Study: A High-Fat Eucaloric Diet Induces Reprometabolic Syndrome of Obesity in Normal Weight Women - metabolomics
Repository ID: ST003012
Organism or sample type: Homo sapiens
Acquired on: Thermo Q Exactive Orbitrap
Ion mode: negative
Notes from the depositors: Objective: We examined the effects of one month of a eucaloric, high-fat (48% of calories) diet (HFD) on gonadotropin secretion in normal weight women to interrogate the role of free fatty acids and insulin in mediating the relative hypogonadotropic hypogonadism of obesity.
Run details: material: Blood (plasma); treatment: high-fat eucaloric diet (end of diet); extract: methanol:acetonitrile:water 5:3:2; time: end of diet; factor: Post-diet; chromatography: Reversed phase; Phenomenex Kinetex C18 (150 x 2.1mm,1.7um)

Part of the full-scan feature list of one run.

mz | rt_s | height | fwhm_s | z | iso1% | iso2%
146.923 | 102 | 2.1e4 | 6 | - | - | -
188.939 | 102 | 1.8e4 | 5 | - | - | -
104.034 | 102 | 1.6e4 | 6 | - | - | -
200.945 | 102 | 1.5e4 | 2 | - | - | -
146.965 | 102 | 1.4e4 | 3 | - | - | -
287.150 | 102 | 2.5e4 | 3 | - | - | -
183.934 | 102 | 2.3e4 | 5 | - | - | -
155.946 | 102 | 1.2e4 | 3 | - | - | -
118.926 | 103 | 3.1e5 | 2 | - | - | -
183.138 | 103 | 4.2e4 | 2 | - | - | -
206.944 | 103 | 1.3e4 | 3 | - | - | -
261.075 | 103 | 1.5e5 | 2 | - | - | -
261.135 | 103 | 1.3e5 | 2 | - | - | -
195.102 | 103 | 9.7e4 | 2 | - | - | -
307.080 | 103 | 8.6e4 | 2 | - | - | -
167.107 | 103 | 6.0e4 | 2 | - | - | -
211.097 | 103 | 5.0e4 | 2 | - | - | -
84.019 | 103 | 4.1e4 | 9 | - | - | -
251.129 | 103 | 3.4e4 | 2 | - | - | -
329.062 | 103 | 3.1e4 | 2 | - | - | -
182.009 | 103 | 2.8e4 | 2 | - | - | -
128.045 | 103 | 2.8e4 | 11 | - | - | -
130.086 | 103 | 2.7e4 | 4 | - | - | -
255.088 | 103 | 2.7e4 | 2 | - | - | -
238.870 | 103 | 2.1e4 | 8 | - | - | -
136.014 | 103 | 1.5e4 | 5 | - | - | -
198.965 | 103 | 1.4e4 | 3 | - | - | -
159.102 | 104 | 3.2e5 | 2 | - | - | -
168.989 | 104 | 1.1e5 | 2 | - | - | -
272.884 | 104 | 1.1e5 | 7 | - | - | -
212.979 | 104 | 7.0e4 | 2 | - | - | -
101.034 | 104 | 5.6e4 | 14 | - | - | -
295.132 | 104 | 3.3e4 | 2 | - | - | -
112.003 | 104 | 3.2e4 | 10 | - | - | -
73.039 | 104 | 3.2e4 | 13 | - | - | -
96.019 | 104 | 2.8e4 | 14 | - | - | -
273.883 | 104 | 2.6e4 | 6 | - | - | -
114.030 | 104 | 2.1e4 | 10 | - | - | -
241.945 | 104 | 1.3e4 | 5 | - | - | -
188.071 | 104 | 3.4e5 | 2 | - | - | -
149.060 | 104 | 2.5e5 | 2 | - | - | -
229.144 | 104 | 1.2e5 | 3 | - | - | -
232.059 | 104 | 9.2e4 | 2 | - | - | -
241.108 | 104 | 4.1e4 | 3 | - | - | -
133.922 | 104 | 3.2e4 | 6 | - | - | -
96.959 | 104 | 3.2e4 | 7 | - | - | -
192.928 | 104 | 2.5e4 | 8 | - | - | -
214.145 | 104 | 2.9e5 | 2 | - | - | -
143.045 | 104 | 8.6e4 | 15 | - | - | -
169.086 | 104 | 7.8e4 | 2 | - | - | -
443.156 | 104 | 7.4e4 | 2 | - | - | -
87.019 | 104 | 6.7e4 | 32 | - | - | -
209.081 | 104 | 4.2e4 | 2 | - | - | -
100.925 | 104 | 3.4e4 | 9 | - | - | -
193.926 | 104 | 3.3e4 | 9 | - | - | -
150.889 | 104 | 2.7e4 | 5 | - | - | -
84.021 | 104 | 2.6e4 | 7 | - | - | -
194.057 | 104 | 2.4e4 | 7 | - | - | -
156.077 | 104 | 2.4e4 | 7 | - | - | -
130.928 | 104 | 2.3e4 | 5 | - | - | -
156.041 | 104 | 2.3e4 | 10 | - | - | -
167.057 | 104 | 2.2e4 | 7 | - | - | -
225.064 | 105 | 2.3e5 | 2 | 1 | 10 | -
107.024 | 105 | 2.2e5 | 12 | - | - | -
125.034 | 105 | 2.1e5 | 13 | - | - | -
127.112 | 105 | 1.7e5 | 2 | - | - | -
108.019 | 105 | 1.6e5 | 12 | - | - | -
140.045 | 105 | 1.3e5 | 12 | - | - | -
287.044 | 105 | 9.7e4 | 2 | - | - | -
178.066 | 105 | 9.3e4 | 2 | - | - | -
166.061 | 105 | 7.6e4 | 7 | - | - | -
93.008 | 105 | 7.4e4 | 4 | - | - | -
293.052 | 105 | 7.0e4 | 2 | - | - | -
138.030 | 105 | 6.6e4 | 11 | - | - | -
262.621 | 105 | 6.6e4 | 2 | - | - | -
123.019 | 105 | 6.4e4 | 14 | - | - | -
155.045 | 105 | 5.9e4 | 13 | - | - | -
321.148 | 105 | 5.7e4 | 2 | - | - | -
241.039 | 105 | 5.4e4 | 2 | - | - | -
150.030 | 105 | 5.3e4 | 10 | - | - | -
125.096 | 105 | 4.3e4 | 2 | - | - | -
164.071 | 105 | 4.2e4 | 3 | - | - | -
213.113 | 105 | 4.0e4 | 4 | - | - | -
261.041 | 105 | 3.4e4 | 2 | - | - | -
219.077 | 105 | 3.2e4 | 2 | - | - | -
170.056 | 105 | 2.9e4 | 12 | - | - | -
257.140 | 105 | 2.9e4 | 4 | - | - | -
182.056 | 105 | 2.9e4 | 8 | - | - | -
168.041 | 105 | 2.6e4 | 9 | - | - | -
85.039 | 105 | 2.5e4 | 7 | - | - | -
165.041 | 105 | 2.3e4 | 7 | - | - | -
114.038 | 105 | 2.3e4 | 11 | - | - | -
246.891 | 105 | 1.7e4 | 6 | - | - | -
136.051 | 105 | 3.6e5 | 14 | 1 | 6 | -
299.071 | 105 | 1.9e5 | 2 | - | - | -
152.046 | 105 | 9.7e4 | 14 | - | - | -
98.035 | 105 | 7.9e4 | 10 | - | - | -
541.267 | 105 | 7.6e4 | 2 | - | - | -
116.049 | 105 | 5.1e4 | 2 | - | - | -
343.001 | 105 | 4.8e4 | 2 | - | - | -
256.156 | 105 | 4.5e4 | 2 | - | - | -
137.046 | 105 | 4.3e4 | 8 | - | - | -
204.079 | 105 | 4.1e4 | 2 | - | - | -
237.080 | 105 | 3.5e4 | 3 | - | - | -
90.008 | 105 | 2.7e4 | 8 | - | - | -
207.051 | 105 | 2.2e4 | 5 | - | - | -
263.629 | 105 | 3.6e5 | 2 | 2 | 39 | -
227.129 | 105 | 1.1e5 | 3 | - | - | -
183.102 | 105 | 1.0e5 | 2 | - | - | -
539.250 | 105 | 1.0e5 | 2 | - | - | -
385.170 | 105 | 8.6e4 | 2 | - | - | -
247.137 | 105 | 8.6e4 | 2 | - | - | -
225.113 | 105 | 7.0e4 | 3 | - | - | -
551.250 | 105 | 5.8e4 | 2 | - | - | -
243.124 | 105 | 4.9e4 | 3 | - | - | -
187.119 | 105 | 4.4e4 | 7 | - | - | -
199.097 | 105 | 3.8e4 | 6 | - | - | -
113.071 | 105 | 3.8e4 | 6 | - | - | -
155.107 | 105 | 3.4e4 | 3 | - | - | -
297.135 | 105 | 3.4e4 | 3 | - | - | -
69.016 | 105 | 3.1e4 | 10 | - | - | -
115.919 | 106 | 3.9e5 | 11 | 1 | 14 | -
171.048 | 106 | 3.4e5 | 3 | - | - | -
99.924 | 106 | 2.8e5 | 22 | - | - | -
179.057 | 106 | 2.1e5 | 1 | - | - | -
195.905 | 106 | 2.0e5 | 14 | - | - | -
241.145 | 106 | 1.7e5 | 8 | - | - | -
228.160 | 106 | 1.5e5 | 3 | - | - | -
383.154 | 106 | 1.3e5 | 1 | - | - | -
103.039 | 106 | 1.1e5 | 17 | - | - | -
141.127 | 106 | 1.1e5 | 1 | - | - | -
235.064 | 106 | 9.6e4 | 3 | - | - | -
239.129 | 106 | 6.2e4 | 3 | - | - | -
142.982 | 106 | 5.2e4 | 15 | - | - | -
189.058 | 106 | 4.8e4 | 15 | - | - | -
269.140 | 106 | 4.3e4 | 3 | - | - | -
253.145 | 106 | 4.3e4 | 4 | - | - | -
243.909 | 106 | 3.9e4 | 8 | - | - | -
281.140 | 106 | 3.8e4 | 4 | - | - | -
149.936 | 106 | 3.3e4 | 7 | - | - | -
232.979 | 106 | 3.3e4 | 9 | - | - | -
169.123 | 106 | 3.0e4 | 3 | - | - | -
153.030 | 106 | 3.0e4 | 8 | - | - | -
126.904 | 106 | 2.9e4 | 11 | - | - | -
176.983 | 106 | 1.1e5 | 12 | - | - | -
261.153 | 106 | 1.0e5 | 2 | - | - | -
96.968 | 106 | 7.9e4 | 16 | - | - | -
145.923 | 106 | 5.3e4 | 7 | - | - | -
301.079 | 106 | 4.1e4 | 4 | - | - | -
254.961 | 106 | 3.5e4 | 10 | - | - | -
74.960 | 106 | 2.7e4 | 8 | - | - | -
130.050 | 106 | 2.6e4 | 5 | - | - | -
160.938 | 106 | 2.6e4 | 7 | - | - | -
229.054 | 107 | 2.8e5 | 2 | - | - | -
352.087 | 107 | 6.1e4 | 1 | - | - | -
165.128 | 107 | 5.7e4 | 2 | - | - | -
209.118 | 107 | 5.6e4 | 2 | - | - | -
158.938 | 107 | 5.3e4 | 8 | - | - | -
298.943 | 107 | 3.5e5 | 1 | - | - | -
134.972 | 107 | 3.4e5 | 11 | - | - | -
218.963 | 107 | 1.6e5 | 16 | - | - | -
413.201 | 107 | 1.6e5 | 1 | - | - | -
121.039 | 107 | 1.5e5 | 8 | - | - | -
275.169 | 107 | 1.0e5 | 2 | - | - | -
299.063 | 107 | 9.7e4 | 3 | - | - | -
243.160 | 107 | 8.8e4 | 4 | - | - | -
149.046 | 107 | 8.3e4 | 5 | - | - | -
190.954 | 107 | 7.4e4 | 12 | - | - | -
160.051 | 107 | 6.4e4 | 7 | - | - | -
464.302 | 107 | 6.3e4 | 2 | - | - | -
133.040 | 107 | 6.3e4 | 8 | - | - | -
116.961 | 107 | 6.1e4 | 17 | - | - | -
319.195 | 107 | 5.9e4 | 1 | - | - | -
253.057 | 107 | 5.8e4 | 4 | - | - | -
197.118 | 107 | 5.7e4 | 5 | - | - | -
237.062 | 107 | 5.4e4 | 4 | - | - | -
202.073 | 107 | 5.0e4 | 6 | - | - | -
81.044 | 107 | 4.8e4 | 9 | - | - | -
183.138 | 107 | 4.2e4 | 3 | - | - | -
172.051 | 107 | 3.8e4 | 3 | - | - | -
174.067 | 107 | 3.8e4 | 4 | - | - | -
66.008 | 107 | 3.7e4 | 5 | - | - | -
201.113 | 107 | 3.7e4 | 4 | - | - | -
191.057 | 107 | 3.5e4 | 5 | - | - | -
259.155 | 107 | 3.4e4 | 3 | - | - | -
149.035 | 107 | 2.7e4 | 4 | - | - | -
175.072 | 107 | 2.4e4 | 12 | - | - | -
113.925 | 107 | 2.3e4 | 8 | - | - | -
163.062 | 107 | 1.8e5 | 8 | - | - | -
154.946 | 107 | 1.5e5 | 13 | - | - | -
155.143 | 107 | 1.4e5 | 2 | - | - | -
244.908 | 107 | 1.3e5 | 1 | - | - | -
173.957 | 107 | 1.3e5 | 13 | - | - | -
246.905 | 107 | 1.2e5 | 1 | - | - | -
283.192 | 107 | 7.0e4 | 4 | - | - | -
435.147 | 107 | 6.1e4 | 1 | - | - | -
178.902 | 107 | 6.0e4 | 9 | - | - | -
235.046 | 107 | 5.6e4 | 2 | - | - | -
152.938 | 107 | 5.3e4 | 10 | - | - | -
125.071 | 107 | 4.8e4 | 6 | - | - | -
